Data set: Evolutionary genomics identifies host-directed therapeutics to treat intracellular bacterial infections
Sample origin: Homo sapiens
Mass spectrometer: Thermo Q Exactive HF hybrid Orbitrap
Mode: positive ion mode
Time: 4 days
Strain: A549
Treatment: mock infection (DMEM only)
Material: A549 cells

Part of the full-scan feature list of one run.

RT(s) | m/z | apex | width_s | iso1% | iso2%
393 | 796.585 | 1.1e7 | 5 | 49 | -
393 | 641.512 | 1.3e6 | 5 | 42 | -
393 | 592.567 | 1.0e6 | 5 | - | -
393 | 821.654 | 9.7e5 | 3 | - | -
393 | 601.519 | 8.8e5 | 9 | - | -
393 | 1518.182 | 6.2e6 | 3 | 94 | -
393 | 1544.202 | 5.4e6 | 6 | - | -
393 | 808.666 | 3.2e6 | 5 | 56 | -
393 | 818.641 | 2.7e6 | 5 | 50 | -
393 | 686.571 | 2.5e6 | 19 | 57 | -
393 | 1291.860 | 1.6e6 | 5 | 72 | -
393 | 815.689 | 1.5e6 | 4 | - | -
393 | 496.509 | 9.1e5 | 5 | - | -
393 | 769.593 | 8.9e5 | 5 | - | -
393 | 827.661 | 1.8e6 | 5 | - | -
393 | 648.557 | 1.2e6 | 7 | - | -
393 | 1579.224 | 9.2e5 | 4 | - | -
394 | 916.680 | 3.2e6 | 14 | - | -
394 | 1552.198 | 2.1e6 | 4 | 98 | -
395 | 1570.252 | 7.6e6 | 4 | 116 | 69
395 | 820.619 | 2.8e6 | 5 | 58 | -
395 | 856.691 | 2.8e6 | 5 | 46 | -
395 | 1560.231 | 1.6e6 | 3 | - | -
395 | 1596.262 | 1.6e6 | 4 | 81 | -
395 | 771.385 | 9.0e5 | 4 | - | -
395 | 1287.826 | 8.9e5 | 4 | - | -
395 | 860.728 | 8.8e5 | 4 | - | -
395 | 794.604 | 7.8e6 | 5 | 53 | -
395 | 801.643 | 5.0e6 | 5 | - | -
395 | 1595.218 | 1.0e6 | 9 | - | -
395 | 813.649 | 1.6e6 | 4 | - | -
395 | 873.742 | 1.5e6 | 4 | - | -
396 | 757.590 | 7.6e6 | 8 | 28 | -
396 | 810.637 | 4.9e6 | 5 | - | -
396 | 1282.872 | 2.6e6 | 5 | 82 | 40
396 | 773.844 | 1.3e6 | 5 | - | -
396 | 1495.192 | 1.1e6 | 5 | - | -
396 | 742.575 | 3.8e6 | 17 | 56 | -
396 | 859.726 | 1.5e6 | 5 | - | -
396 | 816.669 | 1.2e6 | 2 | - | -
396 | 833.610 | 8.4e5 | 3 | - | -
396 | 774.008 | 8.3e5 | 3 | - | -
397 | 826.691 | 4.8e6 | 6 | 32 | 16
397 | 1575.252 | 2.1e6 | 5 | - | -
397 | 734.569 | 2.0e6 | 8 | - | -
397 | 858.621 | 2.0e6 | 7 | 53 | -
397 | 835.725 | 1.4e6 | 4 | - | -
397 | 1562.242 | 9.6e5 | 5 | - | -
397 | 840.695 | 9.5e5 | 2 | - | -
397 | 874.744 | 9.4e5 | 3 | - | -
397 | 749.992 | 8.4e5 | 4 | - | -
398 | 848.614 | 2.6e6 | 5 | 55 | -
398 | 642.546 | 2.2e6 | 5 | - | -
398 | 749.007 | 1.6e6 | 5 | - | -
398 | 770.604 | 9.1e6 | 5 | 50 | -
398 | 822.636 | 8.5e6 | 14 | 65 | -
398 | 825.686 | 7.3e6 | 5 | - | -
398 | 806.675 | 5.3e6 | 6 | 39 | -
398 | 1588.260 | 1.8e6 | 5 | 108 | 56
398 | 852.676 | 1.6e6 | 6 | - | -
398 | 836.729 | 8.7e5 | 3 | - | -
398 | 850.743 | 8.5e5 | 5 | - | -
398 | 1526.170 | 4.1e6 | 5 | 84 | -
398 | 811.637 | 2.5e6 | 5 | - | -
398 | 749.787 | 1.4e6 | 4 | 60 | -
398 | 735.574 | 1.2e6 | 5 | - | -
398 | 747.441 | 1.2e6 | 4 | - | -
398 | 877.687 | 1.2e6 | 7 | - | -
398 | 754.378 | 8.3e5 | 2 | - | -
399 | 782.601 | 7.4e6 | 8 | 43 | -
399 | 1563.249 | 1.1e6 | 3 | - | -
399 | 692.522 | 1.1e6 | 22 | - | -
399 | 1502.189 | 7.9e6 | 3 | 89 | 50
399 | 301.795 | 5.7e6 | 2 | - | -
399 | 1577.273 | 1.7e6 | 7 | 58 | -
399 | 849.742 | 1.4e6 | 5 | - | -
399 | 712.587 | 1.2e6 | 5 | 54 | -
400 | 787.671 | 3.9e6 | 5 | 64 | -
400 | 1500.140 | 8.6e5 | 6 | 106 | -
400 | 942.695 | 1.3e6 | 14 | 59 | -
400 | 605.585 | 1.3e6 | 5 | 37 | -
400 | 610.625 | 9.9e5 | 6 | - | -
400 | 504.308 | 8.3e5 | 5 | - | -
401 | 829.647 | 5.0e6 | 3 | - | -
401 | 804.590 | 2.6e6 | 5 | 47 | -
401 | 638.656 | 2.2e6 | 9 | - | -
401 | 1534.156 | 1.6e6 | 3 | 134 | 92
401 | 1134.788 | 6.0e6 | 6 | 56 | 27
401 | 1508.139 | 5.7e6 | 4 | 104 | 58
401 | 1554.219 | 3.9e6 | 5 | 117 | -
401 | 776.560 | 2.9e6 | 6 | 45 | -
401 | 720.553 | 8.6e5 | 9 | - | -
401 | 613.555 | 2.2e6 | 5 | 53 | -
401 | 1520.210 | 1.1e6 | 2 | - | -
401 | 876.760 | 1.0e6 | 6 | - | -
402 | 784.584 | 2.1e6 | 5 | 56 | -
402 | 1573.271 | 4.6e6 | 6 | 124 | 103
402 | 806.606 | 3.1e6 | 7 | 53 | -
402 | 775.020 | 2.4e6 | 7 | 59 | -
402 | 774.231 | 2.1e6 | 5 | - | -
402 | 775.862 | 2.0e6 | 5 | - | -
402 | 1556.224 | 1.9e6 | 6 | - | -
402 | 856.698 | 1.7e6 | 8 | - | -
402 | 773.395 | 1.6e6 | 6 | 61 | -
402 | 855.701 | 1.6e6 | 5 | - | -
402 | 587.549 | 1.5e6 | 6 | 51 | -
402 | 818.674 | 1.4e6 | 7 | 60 | -
402 | 623.620 | 1.3e6 | 6 | - | -
402 | 1109.774 | 1.2e6 | 5 | - | -
402 | 1151.812 | 1.2e6 | 6 | 74 | -
402 | 538.539 | 9.8e5 | 9 | - | -
402 | 1542.206 | 8.3e5 | 3 | - | -
403 | 813.652 | 2.4e6 | 3 | - | -
403 | 812.592 | 1.4e6 | 4 | - | -
403 | 327.008 | 1.3e6 | 16 | - | -
403 | 875.757 | 1.7e6 | 7 | - | -
403 | 598.541 | 1.4e6 | 4 | - | -
403 | 774.276 | 9.0e5 | 4 | 68 | -
404 | 1108.773 | 2.2e6 | 5 | - | -
404 | 775.237 | 1.0e6 | 6 | 207 | -
404 | 854.663 | 7.1e6 | 9 | - | -
404 | 774.572 | 3.8e6 | 3 | 56 | -
404 | 861.741 | 2.0e6 | 6 | 57 | -
404 | 832.608 | 1.8e6 | 14 | 63 | -
404 | 983.740 | 9.3e5 | 6 | 46 | -
404 | 832.690 | 9.6e6 | 6 | 48 | 15
404 | 812.653 | 9.3e6 | 6 | - | -
404 | 436.254 | 1.1e6 | 17 | - | -
404 | 813.594 | 9.7e5 | 3 | - | -
405 | 765.578 | 3.2e6 | 9 | - | -
405 | 624.641 | 1.6e6 | 6 | - | -
405 | 639.660 | 9.6e5 | 11 | - | -
405 | 300.144 | 8.4e5 | 4 | - | -
405 | 855.664 | 2.8e6 | 10 | - | -
405 | 1423.147 | 1.7e6 | 4 | 93 | 49
405 | 641.511 | 1.6e6 | 5 | 48 | -
406 | 794.642 | 7.5e6 | 5 | 51 | -
406 | 1276.045 | 1.2e6 | 3 | 88 | -
406 | 662.572 | 9.0e6 | 5 | 44 | 12
406 | 704.559 | 5.3e6 | 5 | 51 | -
406 | 609.524 | 3.6e6 | 5 | 41 | -
406 | 751.562 | 3.2e6 | 11 | - | -
406 | 665.490 | 2.6e6 | 4 | 47 | 15
406 | 667.527 | 1.4e6 | 4 | 50 | -
406 | 846.635 | 1.3e6 | 5 | - | -
406 | 877.688 | 1.2e6 | 5 | - | -
406 | 728.655 | 1.0e6 | 3 | - | -
406 | 685.587 | 8.6e5 | 4 | - | -
407 | 764.574 | 5.7e6 | 17 | - | -
407 | 653.551 | 3.6e6 | 4 | 48 | -
407 | 385.274 | 3.4e6 | 4 | 25 | -
407 | 311.237 | 2.7e6 | 4 | 22 | -
407 | 624.557 | 2.2e6 | 3 | 41 | -
407 | 675.533 | 2.0e6 | 3 | 49 | -
407 | 1449.160 | 8.3e5 | 4 | 94 | -
407 | 752.558 | 2.6e6 | 6 | 37 | -
407 | 1504.205 | 2.0e6 | 5 | 95 | 58
407 | 750.560 | 5.4e6 | 12 | - | -
407 | 916.680 | 2.1e6 | 5 | 81 | -
407 | 876.685 | 1.8e6 | 5 | - | -
407 | 787.639 | 1.6e6 | 5 | - | -
408 | 799.673 | 7.1e6 | 5 | - | -
408 | 858.705 | 3.8e6 | 4 | 63 | 20
408 | 1560.243 | 8.8e5 | 3 | - | -
408 | 1531.225 | 3.1e6 | 4 | 65 | 24
408 | 920.700 | 9.2e5 | 4 | - | -
408 | 839.672 | 8.7e5 | 5 | - | -
409 | 762.636 | 1.0e7 | 6 | 46 | 13
409 | 1587.317 | 3.5e6 | 5 | 100 | 57
409 | 1486.155 | 1.1e6 | 3 | 119 | -
409 | 768.589 | 3.8e6 | 7 | 54 | -
409 | 589.555 | 2.0e6 | 6 | 48 | -
410 | 1460.141 | 3.2e6 | 5 | 108 | 53
410 | 1528.173 | 1.5e6 | 5 | 66 | -
410 | 813.314 | 1.4e6 | 3 | - | -
410 | 1566.236 | 1.3e6 | 3 | - | -
410 | 942.697 | 1.2e6 | 6 | - | -
410 | 301.787 | 2.0e6 | 3 | - | -
410 | 301.799 | 1.6e6 | 6 | - | -
410 | 687.575 | 1.6e6 | 5 | - | -
410 | 973.741 | 1.1e6 | 5 | - | -
410 | 814.103 | 3.7e6 | 5 | 128 | -
410 | 807.202 | 1.1e6 | 4 | - | -
410 | 1594.272 | 1.1e6 | 4 | - | -
411 | 1547.257 | 1.4e6 | 6 | - | -
411 | 686.571 | 3.0e6 | 6 | - | -
411 | 807.612 | 2.3e6 | 5 | - | -
411 | 815.619 | 9.7e5 | 3 | - | -
411 | 1520.250 | 9.5e5 | 6 | - | -
411 | 462.298 | 8.6e5 | 5 | - | -
412 | 301.790 | 4.0e6 | 7 | - | -
412 | 1517.239 | 2.8e6 | 5 | 120 | 87
412 | 972.735 | 1.7e6 | 6 | - | -
412 | 815.780 | 1.7e6 | 6 | - | -
412 | 807.242 | 1.4e6 | 6 | - | -
412 | 1561.299 | 1.1e6 | 4 | - | -
412 | 871.736 | 2.7e6 | 6 | 58 | -
412 | 706.575 | 2.4e6 | 6 | 49 | -
412 | 880.678 | 1.2e6 | 12 | - | -
412 | 1567.243 | 1.1e6 | 7 | - | -
